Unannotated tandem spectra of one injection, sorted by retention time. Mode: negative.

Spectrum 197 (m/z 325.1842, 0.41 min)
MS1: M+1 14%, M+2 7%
183.0117:12 184.0187:1 197.0290:1 198.0361:1 325.1806:100

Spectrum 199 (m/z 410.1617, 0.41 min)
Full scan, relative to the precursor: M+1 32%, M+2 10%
61.9875:3 325.1857:100 326.1873:6

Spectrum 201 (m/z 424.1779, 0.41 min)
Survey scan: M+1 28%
61.9875:21 80.9657:4 289.0570:4 325.1756:9 326.1772:4 339.1988:100 340.2011:9 361.1412:5 417.2068:29 418.2091:9

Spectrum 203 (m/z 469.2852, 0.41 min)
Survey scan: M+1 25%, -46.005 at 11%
96.9580:3 325.1832:2 339.1988:3 441.2534:88 442.2546:6 469.2857:100

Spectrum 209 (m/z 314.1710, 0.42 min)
183.0136:10 311.1682:100 314.1671:7

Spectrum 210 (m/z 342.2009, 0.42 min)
60.0165:5 61.9875:5 79.9561:9 96.9580:9 183.0060:5 185.0093:14 186.0045:5 283.1084:5 311.1732:100 314.1646:34

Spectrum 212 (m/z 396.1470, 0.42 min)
61.9875:5 96.9580:3 183.0117:4 311.1657:100 312.1704:7 312.1828:4 339.1911:4 393.2625:3

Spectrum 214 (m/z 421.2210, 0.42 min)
41.0023:2 59.0117:5 80.9670:100 96.9566:5 325.1730:5 337.1936:5 339.1988:62 417.2039:30 418.2033:5 421.2231:19

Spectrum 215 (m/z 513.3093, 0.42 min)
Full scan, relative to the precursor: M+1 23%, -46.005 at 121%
80.9645:4 96.9566:3 291.0888:1 311.1781:1 325.1705:1 339.1937:8 417.2068:4 421.2346:3 421.2721:3 513.3044:100

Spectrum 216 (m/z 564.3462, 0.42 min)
41.9998:1 564.3420:100

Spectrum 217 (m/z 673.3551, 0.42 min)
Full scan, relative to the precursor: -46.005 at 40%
564.3420:100 565.3405:6

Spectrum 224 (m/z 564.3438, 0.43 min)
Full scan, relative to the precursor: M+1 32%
41.9980:1 564.3453:100

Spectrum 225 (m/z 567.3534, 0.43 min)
564.3420:100 565.3505:6 567.3502:12

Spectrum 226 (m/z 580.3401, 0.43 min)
41.9998:3 346.1750:23 359.1918:4 362.1673:7 523.2722:5 524.2852:7 564.3386:84 565.3472:7 567.3535:70 580.3394:100

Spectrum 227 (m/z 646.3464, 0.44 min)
210.0191:6 346.1777:21 368.1523:6 428.1786:8 564.3486:100 565.3405:6 565.3739:3 567.3535:9 580.3428:33 586.3123:3

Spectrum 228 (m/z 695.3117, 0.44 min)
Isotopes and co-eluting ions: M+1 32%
59.0149:6 311.1657:1 312.1729:1 346.1672:1 368.1523:1 564.3386:10 565.3472:1 567.3736:1 580.3428:2 695.3137:100

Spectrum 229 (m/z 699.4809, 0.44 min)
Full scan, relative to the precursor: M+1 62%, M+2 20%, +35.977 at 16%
59.0106:2 61.9875:3 351.1286:2 564.3386:4 586.3327:2 695.3063:43 696.3034:4 697.2678:2 697.2974:2 699.4772:100

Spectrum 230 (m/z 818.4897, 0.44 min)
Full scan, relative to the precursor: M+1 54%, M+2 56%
564.3453:100 565.3405:9 695.2952:4 699.4660:24

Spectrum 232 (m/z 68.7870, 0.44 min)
69.0001:100

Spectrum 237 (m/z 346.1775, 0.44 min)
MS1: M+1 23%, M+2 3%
41.9998:100 79.9561:25 80.9619:25 93.0359:100 112.9899:50 131.0362:50 194.9046:75 248.9701:75 288.8946:50 346.1777:100

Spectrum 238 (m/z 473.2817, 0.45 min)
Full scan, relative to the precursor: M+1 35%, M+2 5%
68.9919:1 206.1659:1 213.9676:1 266.0780:1 379.0785:1 473.2757:100

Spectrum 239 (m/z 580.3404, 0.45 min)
220.1406:6 346.1777:14 359.1758:6 360.1992:4 362.1619:4 363.1681:4 366.0497:4 473.2726:99 523.2626:6 580.3360:100

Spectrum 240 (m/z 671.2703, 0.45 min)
112.9854:8 346.1567:8 346.1750:25 359.1812:16 473.2757:41 473.3032:16 580.2920:16 580.3259:100 580.3462:98 580.3970:16

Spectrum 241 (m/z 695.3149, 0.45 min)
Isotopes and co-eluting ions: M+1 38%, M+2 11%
59.0138:8 580.3293:1 671.2784:5 672.2764:1 693.1257:1 695.3101:100

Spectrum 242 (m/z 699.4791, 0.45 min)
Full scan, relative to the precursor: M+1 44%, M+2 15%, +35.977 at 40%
59.0149:2 61.9897:3 274.7262:2 508.2900:3 509.2884:3 671.2639:3 671.2858:3 695.3137:73 696.3367:8 699.4697:100

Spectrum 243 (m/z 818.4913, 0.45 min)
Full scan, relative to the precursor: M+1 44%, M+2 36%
564.3420:100 565.3438:4 695.3026:13 699.4809:27 700.4883:6

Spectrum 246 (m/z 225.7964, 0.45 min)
68.9977:6 79.9536:3 112.9839:3 123.9028:42 125.8987:100 127.8962:44 134.8646:3 136.8595:6 136.8693:3 146.0668:6

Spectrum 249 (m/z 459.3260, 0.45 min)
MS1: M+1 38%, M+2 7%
247.9181:1 267.0667:1 268.0827:2 283.1107:14 283.2715:2 323.8593:1 459.3306:100

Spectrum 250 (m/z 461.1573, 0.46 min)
112.9884:4 126.9050:4 283.1084:4 311.1707:4 325.1857:16 326.1747:4 367.1501:4 367.1662:7 419.3593:4 459.3185:100

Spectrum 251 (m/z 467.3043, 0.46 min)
61.9897:2 96.9594:3 132.8731:2 325.1832:3 367.1635:3 459.3035:3 459.3125:7 459.3246:5 461.3324:5 467.3062:100

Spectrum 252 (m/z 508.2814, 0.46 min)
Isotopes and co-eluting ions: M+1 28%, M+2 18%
41.9943:2 42.0007:7 85.0039:2 232.1352:2 248.9546:2 297.1445:2 325.1730:2 467.2971:45 468.2909:5 508.2805:100

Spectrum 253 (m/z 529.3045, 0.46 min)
96.9594:1 196.0027:1 311.1732:3 467.2758:1 467.2941:3 467.3275:3 468.2939:1 508.2805:26 509.2821:3 529.3066:100

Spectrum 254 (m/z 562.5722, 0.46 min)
41.9989:5 230.1570:11 231.1621:5 259.1558:5 290.8971:5 301.1497:5 467.3123:5 482.3240:5 508.2805:16 529.3130:100

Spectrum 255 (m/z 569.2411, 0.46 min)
96.9594:3 146.9683:1 311.1632:5 449.2856:4 449.3124:3 529.2808:3 529.3002:4 529.3422:3 563.3376:8 569.2495:100

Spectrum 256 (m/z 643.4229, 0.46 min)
309.1711:2 346.1698:2 449.2886:7 563.3243:5 563.3477:5 569.2361:45 569.3568:2 570.2456:7 641.3768:2 643.4139:100

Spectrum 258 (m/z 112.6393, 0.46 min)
69.0001:100

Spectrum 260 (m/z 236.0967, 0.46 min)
79.9587:100 126.1274:6 141.9023:3

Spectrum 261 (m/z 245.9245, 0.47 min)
61.9919:5 64.9504:5 75.9481:5 76.9568:10 79.9574:46 98.9047:100 126.1290:8 132.8698:5 148.0229:51 169.9785:10

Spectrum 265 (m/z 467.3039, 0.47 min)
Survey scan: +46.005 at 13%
96.9553:3 283.1084:3 290.9019:3 403.2648:74 404.2614:4 467.3092:100

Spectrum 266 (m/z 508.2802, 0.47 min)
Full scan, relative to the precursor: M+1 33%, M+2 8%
41.9989:5 85.0013:2 96.9553:2 232.1331:2 403.2394:5 403.2676:9 465.8251:3 467.3123:35 468.3000:3 508.2837:100

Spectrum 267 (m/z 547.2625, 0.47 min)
96.9539:3 96.9622:3 371.0400:3 403.2507:3 467.3092:100 468.2970:6 508.2457:9 508.2742:57 509.2789:6 547.2623:6

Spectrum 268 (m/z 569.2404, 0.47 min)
265.1505:2 291.1176:2 309.1786:2 310.1577:2 449.2975:10 467.3092:14 508.2679:4 508.2964:4 509.2947:4 569.2394:100

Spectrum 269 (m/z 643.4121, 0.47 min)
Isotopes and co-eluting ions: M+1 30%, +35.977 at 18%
59.0106:2 61.9853:2 61.9897:2 265.1482:4 449.2916:4 467.2819:2 467.3001:2 569.2361:16 570.2288:4 643.4069:100

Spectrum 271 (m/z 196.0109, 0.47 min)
79.9587:100 132.0515:3

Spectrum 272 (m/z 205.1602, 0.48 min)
61.9875:12 68.9942:8 79.9599:100 82.9540:4 112.9809:4 123.0440:4 132.0515:4 141.0049:4 189.1258:8 205.1563:69

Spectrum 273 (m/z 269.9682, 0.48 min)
59.0127:8 78.9604:11 79.9561:4 79.9599:4 122.9490:6 132.0451:6 148.0246:100 150.0350:6 205.1523:6 209.1911:8

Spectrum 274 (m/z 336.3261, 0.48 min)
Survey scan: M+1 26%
42.0016:33 58.0292:25 61.9853:16 61.9897:16 79.9549:8 96.9580:33 146.9052:16 148.0280:41 209.1952:33 336.3246:100

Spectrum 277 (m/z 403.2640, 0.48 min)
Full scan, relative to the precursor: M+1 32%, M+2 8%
44.9973:1 68.9977:2 112.9884:4 196.9067:7 290.8731:1 290.8995:7 297.1518:1 374.2408:18 390.2477:19 403.2676:100

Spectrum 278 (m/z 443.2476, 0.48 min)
59.0149:3 319.2282:6 359.1519:100 360.1565:9 374.2516:6 390.2283:9 403.2676:94 404.2643:6 427.2167:21 443.2451:6

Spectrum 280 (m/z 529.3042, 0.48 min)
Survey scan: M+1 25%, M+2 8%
41.9980:2 59.0171:4 96.9650:4 171.1309:2 171.1419:2 196.0106:2 311.1657:6 485.2725:36 486.2790:6 529.3066:100

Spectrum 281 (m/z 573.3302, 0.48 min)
112.9913:3 196.0086:1 198.0085:3 353.2117:1 485.2818:6 529.3098:22 530.3190:3 571.5247:1 573.3334:100

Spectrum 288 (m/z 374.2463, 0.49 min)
374.2462:100

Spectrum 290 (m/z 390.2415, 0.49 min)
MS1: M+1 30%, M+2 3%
59.0149:100 60.0176:7 96.9580:7 175.0128:5 283.2621:20 305.1742:5 305.2061:7 372.2238:12 374.2380:59 376.2468:79

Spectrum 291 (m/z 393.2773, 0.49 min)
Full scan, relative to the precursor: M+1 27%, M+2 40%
59.0106:8 61.9875:8 96.9594:8 283.2762:11 305.2184:11 311.1608:11 374.2408:15 376.2386:11 376.2604:15 390.2366:100

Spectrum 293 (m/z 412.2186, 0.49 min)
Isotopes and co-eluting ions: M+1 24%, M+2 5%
61.9864:20 79.9599:40 92.9275:20 96.9553:20 305.2135:20 306.2134:20 325.1781:80 325.1882:40 374.2380:100 412.2136:60

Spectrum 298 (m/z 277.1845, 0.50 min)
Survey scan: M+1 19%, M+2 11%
79.9574:100 80.9657:22 81.9537:4 91.0435:4 93.0332:56 168.0840:9 197.0605:4 219.1098:4 233.1961:8 277.1818:55

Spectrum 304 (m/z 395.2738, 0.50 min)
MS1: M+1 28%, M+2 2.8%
59.0149:100 95.9520:15 96.9594:23 135.0670:30 147.0688:15 259.1693:15 277.1841:38 311.1682:23 337.2349:15 393.2123:15

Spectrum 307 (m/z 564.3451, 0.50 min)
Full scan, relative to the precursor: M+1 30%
41.9998:1 374.2408:1 564.3420:100

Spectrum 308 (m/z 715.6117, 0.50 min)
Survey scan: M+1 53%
91.0395:4 283.2621:99 284.2680:3 564.3420:100 565.3572:6

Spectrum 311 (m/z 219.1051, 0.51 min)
66.9600:3 68.9943:46 79.9575:59 80.9645:17 82.9515:100 112.9900:10 119.9912:52 124.9404:31 195.1421:10 219.1079:36

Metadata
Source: Homo sapiens
MS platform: ABI Sciex 6600 TripleTOF
Study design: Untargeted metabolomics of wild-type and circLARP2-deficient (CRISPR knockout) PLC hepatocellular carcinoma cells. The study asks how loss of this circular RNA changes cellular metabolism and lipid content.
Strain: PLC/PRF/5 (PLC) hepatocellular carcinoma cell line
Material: Cultured cells
Genotype: wild type
Sample: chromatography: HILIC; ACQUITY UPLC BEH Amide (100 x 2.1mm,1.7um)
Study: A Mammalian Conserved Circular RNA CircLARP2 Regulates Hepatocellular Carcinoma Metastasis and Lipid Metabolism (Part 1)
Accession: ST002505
